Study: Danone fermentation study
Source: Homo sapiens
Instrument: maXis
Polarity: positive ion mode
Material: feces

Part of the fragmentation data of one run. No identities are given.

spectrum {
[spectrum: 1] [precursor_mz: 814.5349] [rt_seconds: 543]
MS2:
81.031 (1) 87.043 (14) 99.080 (1)
101.097 (2) 115.076 (1) 117.090 (4)
145.085 (1) 157.120 (2) 175.130 (3)
200.123 (3) 203.129 (2) 229.136 (1)
258.168 (3) 287.180 (1) 337.112 (4)
365.138 (1) 399.271 (1) 457.290 (1)
525.350 (1) 533.326 (1) 587.546 (2)
707.443 (1) 747.481 (1) 762.515 (1)
763.024 (1) 764.184 (1) 764.525 (2)
791.532 (7) 792.040 (4) 792.534 (2)
810.578 (2) 811.962 (1) 812.059 (32)
812.442 (2) 812.561 (30) 814.536 (100)
}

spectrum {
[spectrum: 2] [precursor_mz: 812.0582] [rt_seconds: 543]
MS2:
87.044 (59) 117.093 (14) 145.084 (12)
175.132 (6) 184.079 (4) 198.085 (5)
200.128 (5) 204.129 (5) 215.148 (6)
229.142 (10) 258.164 (6) 327.194 (5)
337.107 (12) 365.144 (5) 389.255 (5)
399.240 (6) 400.257 (7) 412.291 (5)
418.253 (6) 533.334 (5) 587.551 (7)
603.403 (9) 762.513 (8) 763.002 (6)
763.527 (6) 769.029 (9) 791.538 (26)
792.041 (17) 792.537 (13) 793.027 (5)
808.073 (5) 808.546 (8) 809.582 (17)
810.084 (25) 812.056 (100)
}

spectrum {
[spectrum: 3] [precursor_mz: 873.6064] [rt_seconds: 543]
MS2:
115.074 (4) 117.090 (4) 175.133 (6)
233.177 (4) 244.168 (4) 273.188 (3)
291.197 (3) 365.133 (5) 447.206 (3)
459.211 (4) 460.225 (7) 505.226 (3)
533.251 (15) 534.258 (6) 535.252 (3)
554.364 (3) 559.525 (3) 589.406 (3)
592.267 (8) 593.278 (35) 594.277 (15)
595.282 (3) 621.415 (4) 679.451 (5)
785.525 (3) 786.016 (3) 796.546 (3)
797.552 (3) 822.555 (3) 822.909 (3)
853.598 (3) 870.627 (4) 871.120 (17)
871.578 (36) 871.619 (27) 873.603 (100)
}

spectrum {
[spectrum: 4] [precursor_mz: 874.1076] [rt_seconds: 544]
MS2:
87.046 (5) 99.079 (2) 117.092 (4)
119.090 (2) 131.035 (2) 175.131 (4)
235.161 (2) 244.167 (2) 273.186 (5)
291.218 (3) 302.198 (2) 337.103 (3)
447.274 (4) 533.255 (11) 534.254 (4)
560.519 (2) 563.392 (2) 592.259 (2)
593.276 (14) 594.278 (6) 679.452 (3)
708.518 (4) 719.477 (2) 795.534 (2)
796.549 (2) 870.109 (3) 870.580 (4)
870.821 (2) 871.128 (20) 871.466 (2)
871.573 (29) 871.619 (25) 872.128 (15)
872.492 (2) 872.578 (29) 874.107 (100)
}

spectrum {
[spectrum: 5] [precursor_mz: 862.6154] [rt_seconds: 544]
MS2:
87.045 (21) 99.081 (44) 101.100 (15)
117.091 (100) 159.129 (16) 175.130 (43)
186.126 (27) 215.147 (34) 233.175 (54)
234.178 (28) 244.131 (13) 244.166 (57)
263.167 (12) 273.185 (45) 302.210 (34)
313.195 (15) 328.752 (22) 331.210 (15)
331.237 (29) 331.736 (24) 337.103 (15)
389.266 (19) 416.314 (12) 444.848 (15)
505.337 (15) 561.356 (17) 563.383 (14)
564.394 (15) 587.541 (15) 678.458 (14)
679.459 (22) 737.506 (13) 835.553 (13)
858.919 (12) 860.274 (16) 860.600 (14)
}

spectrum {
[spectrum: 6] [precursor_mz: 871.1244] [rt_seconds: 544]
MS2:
99.081 (21) 117.090 (42) 157.100 (10)
159.136 (12) 175.132 (24) 186.133 (10)
215.145 (15) 233.176 (15) 255.154 (10)
273.185 (19) 313.201 (11) 366.130 (10)
389.250 (14) 421.952 (11) 459.212 (13)
460.229 (10) 496.805 (10) 505.218 (14)
505.332 (16) 533.254 (44) 534.263 (28)
559.514 (13) 563.374 (13) 592.268 (38)
593.220 (11) 593.276 (100) 594.279 (38)
621.424 (10) 698.970 (10) 785.525 (13)
786.505 (12) 820.553 (10) 863.118 (12)
868.639 (10) 869.591 (10) 871.123 (70)
}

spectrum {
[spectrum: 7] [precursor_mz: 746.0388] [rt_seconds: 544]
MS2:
87.043 (60) 99.081 (32) 115.076 (34)
117.091 (58) 157.121 (68) 175.132 (28)
195.804 (22) 215.163 (29) 233.174 (57)
241.100 (21) 250.260 (23) 262.256 (25)
273.186 (29) 289.126 (20) 319.272 (21)
325.224 (20) 329.192 (24) 344.913 (33)
371.249 (26) 465.352 (28) 487.322 (28)
581.458 (23) 621.415 (26) 719.468 (26)
728.002 (21) 742.485 (28) 742.846 (31)
743.554 (73) 744.502 (30) 744.531 (31)
746.033 (100)
}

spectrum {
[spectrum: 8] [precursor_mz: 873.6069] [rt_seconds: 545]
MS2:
99.080 (2) 115.078 (2) 117.088 (3)
175.132 (4) 215.144 (2) 233.176 (3)
271.152 (2) 273.186 (3) 331.229 (2)
337.110 (2) 389.260 (1) 460.233 (2)
461.240 (2) 505.340 (2) 533.254 (6)
534.253 (2) 535.262 (2) 559.516 (2)
563.372 (2) 564.374 (2) 592.272 (4)
593.276 (7) 594.281 (5) 595.273 (1)
621.411 (2) 679.461 (2) 708.513 (3)
737.492 (2) 764.538 (2) 786.561 (1)
870.103 (2) 870.602 (4) 871.127 (24)
871.576 (23) 871.630 (24) 873.605 (100)
}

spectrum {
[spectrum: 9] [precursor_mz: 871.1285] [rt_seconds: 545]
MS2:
99.080 (8) 115.077 (8) 117.092 (16)
157.101 (7) 175.137 (7) 215.145 (8)
293.207 (8) 349.257 (12) 360.754 (8)
365.145 (7) 389.264 (12) 429.292 (7)
447.297 (13) 460.231 (9) 462.243 (9)
505.344 (18) 519.236 (11) 533.256 (47)
534.254 (18) 563.381 (13) 592.271 (25)
593.275 (77) 594.277 (26) 595.282 (7)
679.463 (11) 699.224 (7) 737.516 (10)
785.512 (7) 786.026 (9) 787.037 (7)
795.543 (7) 853.568 (10) 868.660 (9)
869.081 (10) 869.155 (8) 871.124 (100)
}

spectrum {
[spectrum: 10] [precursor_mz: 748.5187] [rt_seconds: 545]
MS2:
87.044 (7) 99.080 (8) 108.091 (4)
115.074 (3) 117.093 (10) 118.094 (4)
137.107 (5) 157.124 (8) 175.137 (6)
213.110 (3) 233.177 (3) 235.157 (4)
264.178 (4) 273.206 (3) 302.206 (5)
321.279 (4) 331.233 (3) 332.215 (4)
337.110 (4) 389.251 (5) 405.204 (4)
505.336 (4) 561.356 (3) 679.447 (3)
727.467 (4) 727.996 (3) 737.515 (5)
744.472 (4) 744.832 (9) 744.871 (8)
745.173 (14) 745.520 (10) 745.739 (3)
746.039 (20) 746.529 (15) 748.516 (100)
}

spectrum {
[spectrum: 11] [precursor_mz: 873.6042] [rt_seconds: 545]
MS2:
115.074 (2) 117.091 (5) 157.124 (1)
175.134 (3) 186.123 (1) 215.154 (1)
233.176 (1) 273.189 (1) 291.216 (1)
331.227 (1) 389.274 (1) 447.295 (3)
505.227 (1) 505.344 (1) 533.253 (5)
534.255 (2) 563.394 (1) 592.265 (2)
593.273 (9) 594.283 (4) 595.277 (1)
621.417 (2) 679.463 (3) 680.469 (1)
681.467 (1) 737.510 (2) 853.581 (2)
863.125 (2) 870.132 (2) 870.565 (1)
870.625 (2) 871.042 (2) 871.131 (19)
871.581 (17) 871.619 (20) 873.606 (100)
}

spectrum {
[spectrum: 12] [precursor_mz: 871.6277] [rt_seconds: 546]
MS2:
81.030 (7) 101.097 (9) 117.091 (39)
157.124 (8) 175.133 (17) 233.176 (20)
273.188 (7) 291.220 (7) 302.209 (6)
371.240 (8) 389.257 (13) 418.288 (7)
447.290 (20) 459.219 (9) 460.228 (14)
461.229 (6) 504.334 (6) 505.339 (23)
533.258 (43) 534.262 (16) 563.382 (20)
564.370 (6) 592.270 (16) 593.276 (61)
594.283 (14) 621.420 (24) 622.422 (6)
679.461 (21) 735.491 (6) 737.502 (23)
795.547 (13) 796.559 (7) 868.649 (15)
869.149 (16) 870.114 (10) 871.623 (100)
}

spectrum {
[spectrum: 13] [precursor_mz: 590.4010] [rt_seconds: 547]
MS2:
117.090 (3) 186.125 (2) 215.148 (4)
233.174 (2) 310.309 (5) 311.311 (2)
389.265 (3) 563.382 (3) 587.548 (100)
588.430 (2) 588.499 (2) 588.553 (33)
590.402 (59)
}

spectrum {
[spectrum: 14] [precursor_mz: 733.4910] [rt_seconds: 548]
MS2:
101.063 (3) 115.073 (7) 117.089 (6)
137.102 (4) 157.124 (18) 175.135 (4)
177.124 (4) 206.140 (9) 233.182 (4)
247.830 (6) 248.006 (3) 260.178 (3)
293.203 (5) 298.262 (3) 302.203 (3)
337.108 (12) 337.975 (3) 339.268 (4)
373.242 (3) 411.272 (4) 415.310 (11)
421.226 (3) 429.290 (4) 454.297 (3)
455.296 (4) 659.421 (4) 681.448 (3)
710.494 (6) 710.972 (5) 729.538 (4)
730.022 (5) 730.514 (4) 731.009 (25)
731.512 (18) 731.818 (3) 733.491 (100)
}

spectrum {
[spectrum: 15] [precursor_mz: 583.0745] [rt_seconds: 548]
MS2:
81.030 (34) 87.044 (30) 99.082 (37)
101.095 (16) 117.090 (100) 118.101 (29)
157.104 (22) 157.123 (26) 175.133 (24)
186.124 (56) 215.151 (49) 227.810 (20)
228.815 (20) 233.179 (21) 244.167 (25)
247.831 (35) 248.161 (18) 273.187 (25)
282.276 (24) 283.287 (18) 302.200 (32)
351.709 (16) 380.247 (28) 389.249 (26)
399.255 (16) 409.264 (38) 438.282 (40)
445.284 (17) 447.291 (69) 466.290 (16)
467.308 (21) 496.315 (18) 504.324 (19)
505.332 (26) 579.487 (17) 580.385 (17)
}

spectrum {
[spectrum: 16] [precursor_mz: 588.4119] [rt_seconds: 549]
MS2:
81.031 (41) 99.079 (28) 117.092 (41)
175.134 (49) 186.124 (87) 215.144 (42)
244.165 (35) 247.830 (100) 248.169 (27)
267.176 (49) 273.188 (55) 273.697 (46)
302.213 (38) 305.873 (37) 306.208 (26)
389.256 (69) 409.266 (47) 429.280 (30)
438.285 (39) 447.292 (66) 505.333 (44)
563.378 (53) 588.416 (42)
}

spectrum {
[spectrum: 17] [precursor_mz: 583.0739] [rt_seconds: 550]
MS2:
81.031 (86) 99.080 (46) 117.089 (91)
137.107 (41) 157.104 (37) 157.121 (42)
159.140 (28) 166.129 (31) 175.133 (75)
186.124 (89) 195.150 (40) 228.817 (38)
233.176 (59) 244.171 (60) 247.831 (70)
248.165 (49) 267.178 (54) 273.185 (83)
302.210 (70) 313.203 (27) 325.229 (28)
351.222 (50) 371.248 (28) 380.246 (100)
389.248 (28) 409.268 (36) 409.771 (45)
438.291 (42) 447.290 (71) 496.337 (35)
505.337 (60) 525.353 (33) 525.856 (30)
554.368 (28) 554.876 (37) 574.895 (27)
}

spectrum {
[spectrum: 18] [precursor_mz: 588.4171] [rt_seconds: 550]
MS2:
81.032 (79) 99.080 (84) 115.075 (36)
117.091 (94) 175.132 (36) 186.124 (88)
215.140 (36) 228.820 (47) 244.164 (48)
247.832 (100) 248.165 (55) 267.179 (54)
273.188 (93) 302.209 (35) 310.310 (44)
313.200 (43) 325.220 (29) 380.252 (40)
389.244 (43) 437.271 (33) 447.294 (77)
467.311 (31) 496.840 (39) 503.316 (45)
505.340 (64) 563.368 (48)
}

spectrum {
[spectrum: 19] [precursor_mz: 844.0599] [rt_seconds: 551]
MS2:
81.030 (2) 87.044 (12) 101.096 (2)
117.092 (6) 145.085 (3) 157.120 (2)
175.136 (2) 200.121 (3) 203.129 (5)
229.141 (4) 244.167 (2) 258.162 (4)
273.192 (2) 287.184 (4) 316.214 (2)
337.109 (4) 359.201 (1) 387.248 (2)
418.294 (2) 445.291 (2) 503.317 (2)
591.371 (2) 762.519 (2) 820.555 (9)
821.054 (5) 821.563 (3) 822.066 (2)
840.584 (2) 840.897 (3) 841.083 (42)
841.241 (4) 841.585 (30) 841.901 (5)
842.093 (14) 842.239 (4) 844.060 (100)
}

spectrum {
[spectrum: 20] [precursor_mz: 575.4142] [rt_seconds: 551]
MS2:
79.066 (34) 81.031 (20) 87.044 (51)
99.082 (23) 101.094 (16) 108.086 (92)
115.075 (29) 117.092 (100) 137.104 (31)
157.110 (19) 166.129 (45) 175.133 (46)
185.117 (21) 186.125 (15) 195.148 (37)
195.805 (62) 214.136 (14) 215.150 (65)
224.165 (27) 233.175 (42) 243.177 (14)
244.168 (14) 253.845 (14) 255.148 (22)
262.196 (16) 282.280 (17) 293.204 (14)
331.206 (20) 337.113 (24) 389.248 (41)
398.246 (18) 447.293 (47) 506.337 (21)
563.387 (16) 573.358 (34) 575.414 (46)
}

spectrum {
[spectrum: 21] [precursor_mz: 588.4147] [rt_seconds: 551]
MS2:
81.028 (39) 99.080 (74) 117.089 (59)
157.102 (40) 175.131 (52) 186.122 (38)
206.142 (38) 215.143 (69) 228.815 (53)
233.176 (59) 247.832 (59) 267.177 (100)
267.847 (31) 286.860 (92) 302.210 (44)
302.719 (42) 305.174 (41) 306.200 (31)
309.328 (44) 332.212 (33) 389.250 (62)
438.292 (69) 447.292 (61) 467.311 (47)
505.333 (35) 563.377 (73)
}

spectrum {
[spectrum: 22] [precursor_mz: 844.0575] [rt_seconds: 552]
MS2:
81.030 (2) 87.044 (12) 115.077 (4)
145.085 (2) 175.133 (3) 200.125 (2)
203.127 (3) 215.147 (5) 258.164 (2)
272.180 (2) 331.232 (2) 337.112 (4)
341.195 (2) 374.257 (2) 417.234 (2)
475.282 (2) 531.312 (2) 756.981 (2)
765.514 (2) 791.543 (2) 792.043 (2)
820.562 (5) 821.055 (8) 821.556 (6)
822.054 (2) 839.573 (2) 839.930 (2)
840.587 (2) 840.904 (4) 841.076 (35)
841.248 (3) 841.584 (34) 841.916 (5)
842.082 (23) 842.265 (5) 844.060 (100)
}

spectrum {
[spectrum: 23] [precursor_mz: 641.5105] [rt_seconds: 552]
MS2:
81.917 (12) 87.050 (11) 88.035 (10)
106.050 (38) 138.116 (10) 145.055 (10)
163.069 (14) 183.129 (10) 199.155 (15)
219.212 (11) 237.220 (39) 238.230 (22)
266.247 (55) 294.242 (100) 295.250 (15)
308.257 (12) 312.251 (17) 325.197 (93)
330.267 (24) 337.105 (95) 339.111 (11)
381.280 (28) 399.295 (26) 417.297 (9)
536.461 (12) 591.390 (12) 609.427 (16)
617.401 (10) 623.496 (35) 624.500 (27)
624.927 (11) 638.161 (9) 638.412 (13)
638.602 (14) 639.086 (12) 641.501 (68)
}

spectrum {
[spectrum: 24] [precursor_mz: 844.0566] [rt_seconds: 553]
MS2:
81.032 (3) 81.072 (1) 87.045 (12)
88.047 (2) 157.122 (3) 175.133 (2)
186.121 (2) 200.124 (2) 203.124 (3)
229.145 (4) 233.174 (2) 244.160 (2)
255.154 (3) 258.171 (3) 261.174 (3)
287.188 (4) 316.206 (2) 331.227 (2)
337.101 (5) 533.322 (2) 791.533 (2)
792.028 (2) 792.559 (2) 820.557 (6)
821.053 (6) 821.562 (3) 822.059 (2)
840.895 (5) 841.002 (3) 841.082 (42)
841.228 (3) 841.582 (40) 841.907 (6)
842.078 (16) 842.241 (4) 844.060 (100)
}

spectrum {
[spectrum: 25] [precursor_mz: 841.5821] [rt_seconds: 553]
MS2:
81.033 (15) 87.044 (81) 88.048 (8)
115.075 (10) 117.088 (9) 145.087 (7)
200.123 (6) 203.130 (17) 215.154 (6)
229.146 (9) 258.161 (6) 316.711 (7)
337.103 (14) 457.262 (6) 475.290 (6)
496.348 (6) 649.409 (8) 756.504 (8)
763.515 (6) 765.510 (6) 792.060 (7)
820.556 (33) 821.059 (22) 821.163 (9)
821.561 (18) 822.061 (14) 837.064 (6)
838.607 (17) 839.091 (24) 839.597 (16)
839.944 (9) 841.580 (100)
}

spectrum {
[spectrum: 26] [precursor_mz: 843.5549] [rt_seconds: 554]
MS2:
87.044 (11) 99.082 (2) 101.097 (2)
145.088 (2) 175.128 (2) 200.125 (3)
203.127 (3) 229.142 (5) 233.177 (2)
244.165 (3) 258.159 (2) 287.685 (2)
337.103 (6) 365.135 (2) 475.285 (2)
765.503 (2) 791.551 (2) 820.547 (2)
821.057 (4) 821.545 (2) 823.526 (2)
839.114 (1) 839.580 (2) 839.905 (2)
840.111 (2) 840.253 (2) 840.582 (2)
840.902 (3) 840.961 (2) 841.080 (29)
841.234 (5) 841.581 (42) 841.661 (2)
841.912 (2) 841.955 (2) 843.556 (100)
}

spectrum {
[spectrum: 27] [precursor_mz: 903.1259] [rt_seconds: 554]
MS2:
117.091 (5) 157.124 (5) 175.134 (8)
186.122 (5) 261.116 (3) 329.713 (3)
337.105 (3) 356.891 (3) 371.010 (3)
390.255 (3) 399.269 (3) 563.382 (3)
587.546 (7) 588.563 (6) 621.415 (5)
733.672 (4) 734.530 (9) 735.546 (6)
737.542 (3) 795.466 (4) 795.540 (4)
816.040 (3) 857.427 (3) 874.113 (5)
899.124 (5) 899.249 (3) 899.325 (3)
899.621 (10) 900.143 (25) 900.259 (7)
900.331 (3) 900.350 (4) 900.641 (21)
901.146 (8) 901.613 (19) 903.129 (100)
}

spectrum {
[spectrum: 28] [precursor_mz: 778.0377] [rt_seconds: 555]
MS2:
87.042 (16) 99.084 (7) 117.092 (13)
145.104 (5) 175.139 (9) 206.145 (6)
215.141 (9) 215.165 (7) 216.184 (5)
233.180 (13) 245.138 (8) 261.188 (5)
262.195 (6) 264.165 (5) 273.182 (7)
280.191 (5) 297.156 (6) 322.729 (6)
444.203 (5) 479.375 (5) 622.403 (5)
622.440 (5) 626.894 (7) 739.000 (6)
767.042 (5) 774.094 (9) 774.410 (6)
774.556 (6) 774.624 (11) 775.073 (10)
775.559 (15) 776.071 (6) 778.032 (100)
}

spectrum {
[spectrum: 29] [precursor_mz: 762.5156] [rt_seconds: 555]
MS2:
87.043 (20) 99.080 (18) 101.072 (29)
101.097 (11) 117.092 (42) 157.121 (25)
175.134 (18) 200.118 (10) 206.143 (22)
215.155 (10) 233.169 (10) 264.176 (9)
273.189 (12) 306.215 (10) 325.233 (10)
337.107 (10) 438.282 (9) 445.232 (10)
525.353 (12) 554.372 (9) 563.379 (10)
603.410 (11) 679.458 (10) 741.611 (9)
758.514 (13) 760.036 (37) 760.540 (17)
760.903 (10) 762.517 (100)
}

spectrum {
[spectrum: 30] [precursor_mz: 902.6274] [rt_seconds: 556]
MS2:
117.092 (7) 157.119 (3) 166.127 (3)
175.129 (4) 244.169 (3) 331.218 (3)
389.249 (3) 419.266 (2) 452.281 (4)
505.338 (3) 587.559 (4) 588.515 (2)
621.410 (2) 681.474 (2) 734.465 (3)
734.532 (51) 735.532 (33) 736.543 (8)
737.509 (9) 783.395 (2) 792.536 (3)
795.549 (2) 796.553 (3) 844.280 (2)
854.431 (3) 856.423 (3) 857.449 (3)
874.606 (3) 898.939 (5) 899.148 (4)
899.651 (6) 900.043 (2) 900.147 (21)
900.294 (4) 900.659 (25) 902.624 (100)
}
